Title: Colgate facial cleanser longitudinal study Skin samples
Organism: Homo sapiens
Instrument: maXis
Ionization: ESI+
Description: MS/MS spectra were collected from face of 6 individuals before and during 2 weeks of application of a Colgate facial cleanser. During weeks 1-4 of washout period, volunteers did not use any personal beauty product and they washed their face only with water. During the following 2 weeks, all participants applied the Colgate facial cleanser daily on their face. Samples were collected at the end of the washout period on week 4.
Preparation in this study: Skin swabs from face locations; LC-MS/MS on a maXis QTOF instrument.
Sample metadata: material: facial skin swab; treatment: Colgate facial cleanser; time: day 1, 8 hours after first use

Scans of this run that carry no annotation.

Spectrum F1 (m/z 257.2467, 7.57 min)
257.250 / 1000, 93.069 / 63, 109.099 / 56, 83.045 / 50, 95.086 / 49, 165.090 / 48, 104.081 / 44, 162.968 / 44
85.100 / 30

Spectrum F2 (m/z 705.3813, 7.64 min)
705.382 / 1000, 703.476 / 166, 585.437 / 125, 249.110 / 80, 177.116 / 79, 349.200 / 78, 505.354 / 76, 365.137 / 71
702.492 / 68, 259.148 / 60, 103.074 / 57, 184.078 / 54, 407.281 / 54, 626.493 / 53, 209.118 / 52, 379.239 / 51
313.284 / 47, 233.163 / 47, 292.309 / 47, 249.146 / 46, 415.274 / 46, 133.098 / 45, 249.179 / 44, 206.096 / 43
348.255 / 42, 380.997 / 42, 307.152 / 41, 703.378 / 41

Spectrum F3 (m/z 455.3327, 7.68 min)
455.332 / 1000, 453.322 / 91, 81.071 / 65, 197.113 / 53, 437.339 / 48, 453.384 / 45, 257.196 / 44, 421.378 / 43
149.101 / 42, 199.168 / 42, 438.352 / 42, 182.082 / 40, 398.303 / 40, 285.273 / 37, 375.340 / 37, 151.073 / 36
93.061 / 35, 261.178 / 35, 308.179 / 35, 264.237 / 35, 151.094 / 33, 207.165 / 33, 297.115 / 30, 165.123 / 29
439.315 / 29, 440.314 / 28, 325.226 / 27, 379.131 / 27

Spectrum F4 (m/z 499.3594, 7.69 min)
499.359 / 1000, 497.356 / 709, 115.075 / 197, 81.066 / 179, 247.029 / 166, 251.133 / 158, 91.051 / 156, 125.060 / 151
141.163 / 143, 257.139 / 140, 235.128 / 135, 340.284 / 132, 193.089 / 130, 439.349 / 127, 465.343 / 127, 225.108 / 117
340.327 / 114, 339.148 / 109, 309.315 / 107, 315.230 / 107, 442.343 / 96, 419.375 / 86, 161.053 / 75, 483.344 / 73

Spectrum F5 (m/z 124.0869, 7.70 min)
124.088 / 1000, 122.115 / 11

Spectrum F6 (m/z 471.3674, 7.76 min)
469.292 / 1000, 469.321 / 879, 111.073 / 852, 177.109 / 842, 133.079 / 769, 180.064 / 722, 469.380 / 722, 359.324 / 666
243.149 / 639, 206.136 / 620, 265.165 / 620, 89.057 / 574, 350.188 / 565, 468.439 / 565, 161.131 / 546, 463.332 / 546
173.092 / 537, 240.158 / 528, 171.107 / 509, 385.200 / 491, 113.128 / 472, 401.376 / 472, 172.115 / 463, 468.390 / 463
237.105 / 454, 362.222 / 454, 225.158 / 444, 469.239 / 444

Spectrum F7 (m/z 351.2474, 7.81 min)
351.248 / 1000, 349.269 / 186, 335.312 / 66, 313.292 / 65, 249.112 / 50, 151.148 / 44, 329.164 / 42, 294.123 / 35
349.161 / 35, 233.160 / 32, 349.322 / 32, 315.189 / 30, 293.208 / 26

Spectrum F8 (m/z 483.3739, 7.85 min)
483.376 / 1000, 481.355 / 731, 255.127 / 176, 189.110 / 123, 463.315 / 123, 137.128 / 106, 481.282 / 101, 155.143 / 97
426.295 / 96, 229.120 / 94, 443.288 / 94, 93.068 / 93, 321.308 / 87, 405.343 / 87, 463.396 / 87, 289.258 / 76
465.393 / 76, 316.189 / 73, 126.090 / 71, 135.077 / 71, 121.099 / 66, 481.225 / 64, 312.141 / 60, 420.306 / 57
425.309 / 53, 425.170 / 49, 326.792 / 47, 446.342 / 46

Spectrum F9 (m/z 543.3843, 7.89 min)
543.385 / 1000, 540.535 / 127, 541.295 / 106, 81.066 / 89, 300.285 / 80, 159.114 / 71, 227.124 / 68, 337.140 / 68
443.293 / 68, 281.261 / 67, 402.290 / 60, 263.148 / 59, 524.292 / 59, 109.071 / 58, 203.119 / 58, 179.111 / 57
166.093 / 56, 269.220 / 56, 339.251 / 56, 286.203 / 54, 118.085 / 53, 301.121 / 53, 261.106 / 52, 295.220 / 52
98.987 / 50, 335.259 / 50, 277.201 / 49, 408.974 / 49

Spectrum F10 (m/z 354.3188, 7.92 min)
331.302 / 1000, 113.076 / 478, 155.072 / 275, 171.142 / 232, 117.074 / 225, 265.261 / 196, 219.207 / 177, 294.280 / 174
349.330 / 170, 237.104 / 152, 352.292 / 145, 145.104 / 127, 156.988 / 120, 332.306 / 116, 313.288 / 101, 180.076 / 91
248.237 / 80, 348.886 / 40

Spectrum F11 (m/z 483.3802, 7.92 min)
481.360 / 1000, 306.166 / 347, 223.165 / 344, 380.220 / 293, 263.125 / 266, 480.400 / 239, 467.382 / 232, 129.051 / 205
226.113 / 193, 229.110 / 158, 277.140 / 154, 424.350 / 139, 292.189 / 135, 457.181 / 135, 481.200 / 135, 321.298 / 131
217.802 / 127, 267.157 / 116, 311.285 / 108, 380.748 / 104, 229.141 / 96, 382.095 / 89, 281.259 / 70

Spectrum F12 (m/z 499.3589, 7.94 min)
499.362 / 1000, 497.360 / 361, 311.311 / 131, 419.370 / 131, 293.173 / 118, 157.095 / 111, 223.128 / 103, 280.260 / 103
439.345 / 97, 215.127 / 95, 269.236 / 95, 424.289 / 92, 179.181 / 91, 195.103 / 89, 160.106 / 85, 242.203 / 77
339.301 / 74, 439.316 / 74, 381.269 / 72, 439.374 / 72, 331.238 / 71, 437.383 / 68, 497.282 / 68, 265.249 / 65
401.276 / 65, 482.411 / 65, 455.351 / 64, 313.207 / 63

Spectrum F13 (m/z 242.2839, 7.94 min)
119.091 / 1000, 85.100 / 629, 196.136 / 629, 225.147 / 571

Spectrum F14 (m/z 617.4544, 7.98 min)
617.450 / 1000, 615.408 / 559, 614.410 / 420, 148.093 / 385, 317.179 / 377, 411.352 / 377, 127.148 / 333, 614.565 / 333
89.059 / 320, 346.169 / 320, 615.479 / 307, 131.088 / 299, 165.092 / 299, 461.330 / 286, 614.366 / 286, 289.181 / 255
425.340 / 255, 239.149 / 242, 106.075 / 221, 345.187 / 221, 175.138 / 216, 614.309 / 208, 337.267 / 199, 397.342 / 199
255.162 / 190, 337.160 / 190, 339.183 / 190, 350.269 / 190

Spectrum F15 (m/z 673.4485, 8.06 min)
673.451 / 1000, 615.446 / 100, 616.449 / 33, 407.190 / 23, 389.177 / 13, 618.454 / 8, 319.137 / 7, 390.180 / 7
671.454 / 7, 671.476 / 7, 670.456 / 6, 349.178 / 6, 670.490 / 5, 99.045 / 5, 617.446 / 5, 671.404 / 5
125.057 / 5, 347.156 / 5

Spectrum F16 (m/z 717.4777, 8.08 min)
717.479 / 1000, 184.077 / 41, 659.468 / 35, 660.470 / 32, 715.439 / 32, 311.286 / 26, 258.260 / 26, 377.223 / 24
466.322 / 24, 195.095 / 22, 291.162 / 22, 310.195 / 20, 437.238 / 20, 179.107 / 20, 452.214 / 20, 640.445 / 20
547.404 / 19, 679.336 / 19, 433.237 / 19, 291.221 / 18, 361.238 / 18, 432.312 / 18, 713.667 / 18, 454.310 / 17
175.111 / 17, 187.112 / 17, 385.179 / 17, 241.226 / 16

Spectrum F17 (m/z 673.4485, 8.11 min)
673.444 / 1000, 417.250 / 176, 400.237 / 145, 93.066 / 143, 615.428 / 136, 407.213 / 122, 377.223 / 120, 273.226 / 117
291.183 / 115, 308.285 / 112, 409.275 / 102, 352.143 / 97, 669.389 / 95, 670.492 / 95, 229.117 / 92, 358.302 / 92
307.141 / 90, 507.291 / 90, 163.109 / 89, 671.455 / 89, 609.370 / 87, 166.090 / 82, 219.130 / 82, 407.355 / 79
213.180 / 77, 597.471 / 76, 345.197 / 74, 467.366 / 74

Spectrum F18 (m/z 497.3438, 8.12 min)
497.343 / 1000, 494.557 / 40, 495.351 / 39, 97.100 / 33, 162.045 / 32, 465.351 / 31, 95.087 / 30, 242.211 / 27
495.418 / 26, 449.264 / 25, 213.144 / 23, 223.066 / 23, 240.156 / 23, 458.333 / 23, 217.119 / 23, 217.193 / 23
335.273 / 22, 453.358 / 22, 111.082 / 21, 245.186 / 21, 327.294 / 21, 381.267 / 21, 495.520 / 21, 410.075 / 21
469.340 / 21, 453.221 / 20, 495.242 / 18, 459.362 / 18

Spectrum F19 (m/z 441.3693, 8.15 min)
441.368 / 1000, 287.241 / 219, 261.221 / 194, 109.100 / 131, 143.106 / 104, 412.338 / 104, 273.251 / 101, 177.163 / 99
439.339 / 98, 189.165 / 93, 368.210 / 93, 140.043 / 90, 270.225 / 88, 247.206 / 87, 121.099 / 85, 407.373 / 85
203.174 / 83, 293.127 / 83, 406.375 / 83, 425.221 / 83, 255.202 / 80, 125.057 / 79, 367.282 / 79, 424.366 / 76
184.072 / 74, 225.179 / 71, 201.155 / 66, 311.305 / 66

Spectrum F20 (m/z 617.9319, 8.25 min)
133.083 / 1000, 615.448 / 599, 617.940 / 487, 177.109 / 449, 341.348 / 349, 217.103 / 301, 239.153 / 266, 360.326 / 260
443.257 / 260, 125.079 / 256, 127.153 / 256, 501.356 / 256, 615.552 / 250, 144.076 / 247, 193.092 / 240, 331.169 / 234
175.095 / 224, 240.132 / 224, 318.194 / 218, 380.787 / 218, 480.799 / 218, 199.103 / 215, 333.182 / 215, 319.073 / 212
117.096 / 208, 89.058 / 205, 191.174 / 202, 345.201 / 202

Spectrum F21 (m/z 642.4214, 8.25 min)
317.175 / 1000, 639.587 / 667, 311.173 / 651, 639.457 / 620, 640.479 / 589, 315.167 / 566, 115.078 / 543, 201.163 / 527
640.893 / 527, 311.285 / 519, 203.174 / 504, 195.104 / 496, 161.095 / 481, 640.426 / 473, 319.184 / 465, 355.166 / 434
388.210 / 419, 437.176 / 419, 372.253 / 411, 570.448 / 411, 134.084 / 403, 275.200 / 403, 153.092 / 388, 222.150 / 380
284.268 / 380, 421.229 / 380, 411.357 / 372, 470.365 / 372

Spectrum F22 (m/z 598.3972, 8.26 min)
598.396 / 1000, 595.919 / 129, 596.420 / 67, 177.111 / 44, 133.086 / 42, 193.081 / 23, 595.412 / 22, 265.162 / 21
377.217 / 20, 225.153 / 20, 131.076 / 19, 173.077 / 19, 507.271 / 18, 595.974 / 18, 588.902 / 17, 97.104 / 16
203.125 / 16, 189.168 / 15, 268.260 / 15, 167.147 / 15, 333.212 / 15, 485.339 / 15, 203.171 / 14, 283.217 / 14
539.334 / 14, 296.253 / 14, 419.262 / 14, 211.242 / 13

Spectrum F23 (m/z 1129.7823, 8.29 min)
1129.781 / 1000, 1011.579 / 31, 494.384 / 29, 915.579 / 25, 169.124 / 23, 407.306 / 20, 123.119 / 20, 563.330 / 20
1126.893 / 19, 577.433 / 18, 581.080 / 18, 1126.825 / 18, 1127.808 / 18, 758.567 / 18, 481.366 / 16, 475.333 / 16
633.475 / 16, 389.207 / 15, 527.442 / 15, 706.391 / 15, 386.382 / 15, 880.677 / 15, 398.247 / 14, 551.381 / 14
169.096 / 14, 1014.668 / 14, 297.318 / 13, 168.077 / 13

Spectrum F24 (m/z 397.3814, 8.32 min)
397.387 / 1000, 201.168 / 210, 191.182 / 166, 149.128 / 164, 257.223 / 155, 395.377 / 147, 191.095 / 146, 135.121 / 140
119.087 / 136, 380.321 / 127, 114.134 / 123, 161.135 / 120, 203.176 / 118, 147.113 / 114, 217.190 / 114, 354.325 / 114
150.130 / 109, 162.140 / 105, 211.094 / 103, 229.191 / 103, 95.087 / 101, 179.177 / 101, 271.237 / 101, 223.088 / 99
140.082 / 98, 181.080 / 98, 202.161 / 98, 225.255 / 98

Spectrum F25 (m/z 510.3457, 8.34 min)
510.347 / 1000, 133.085 / 156, 253.288 / 122, 421.238 / 120, 89.059 / 117, 97.104 / 115, 508.542 / 115, 467.341 / 114
499.847 / 111, 177.109 / 107, 179.101 / 100, 83.087 / 99, 499.875 / 93, 137.133 / 89, 373.712 / 87, 373.211 / 86
193.113 / 79, 210.119 / 77, 223.171 / 76, 507.869 / 76, 455.365 / 73, 359.161 / 72, 189.124 / 71, 499.341 / 71
161.137 / 69, 463.258 / 69, 229.227 / 64, 341.334 / 64

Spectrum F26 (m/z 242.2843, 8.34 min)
242.284 / 1000, 149.131 / 62

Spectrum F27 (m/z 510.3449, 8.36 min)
510.348 / 1000, 508.544 / 421, 179.107 / 302, 177.109 / 295, 225.124 / 253, 254.154 / 253, 507.358 / 235, 93.069 / 233
133.085 / 230, 508.390 / 202, 247.241 / 199, 125.132 / 196, 128.153 / 194, 301.289 / 194, 169.091 / 191, 192.109 / 189
210.119 / 186, 191.141 / 181, 166.091 / 178, 81.070 / 165, 266.139 / 160, 209.116 / 140, 308.266 / 140, 161.131 / 132
437.263 / 132, 209.087 / 129, 483.280 / 129, 499.363 / 129

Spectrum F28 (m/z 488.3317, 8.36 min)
488.332 / 1000, 235.129 / 246, 233.113 / 232, 210.122 / 146, 234.120 / 131, 133.087 / 108, 161.131 / 98, 486.370 / 95
267.181 / 94, 319.148 / 88, 147.114 / 87, 485.868 / 79, 241.212 / 76, 351.204 / 76, 481.271 / 72, 186.122 / 71
387.280 / 69, 276.267 / 58, 189.086 / 57, 177.109 / 56, 429.327 / 55, 333.190 / 54, 477.833 / 49, 437.359 / 48
486.188 / 43, 183.170 / 42, 195.121 / 39, 351.266 / 39

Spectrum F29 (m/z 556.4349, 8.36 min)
556.434 / 1000, 308.220 / 213, 334.270 / 135, 554.388 / 126, 554.427 / 116, 283.265 / 70, 248.247 / 68, 255.234 / 68
335.280 / 68, 149.099 / 66, 107.089 / 64, 288.290 / 62, 402.328 / 61, 265.181 / 56, 267.161 / 56, 247.208 / 55
371.116 / 54, 159.120 / 53, 337.289 / 52, 345.278 / 52, 263.161 / 52, 426.029 / 51, 339.230 / 49, 232.219 / 46
259.189 / 46, 264.260 / 46, 240.169 / 45, 314.265 / 45

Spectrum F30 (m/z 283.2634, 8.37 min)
220.212 / 1000, 95.085 / 967, 283.267 / 859, 122.101 / 848, 237.222 / 826, 123.119 / 772, 127.074 / 761, 139.143 / 674
189.162 / 674, 111.080 / 609, 93.072 / 587, 219.204 / 587, 209.185 / 554, 265.142 / 554, 242.285 / 413
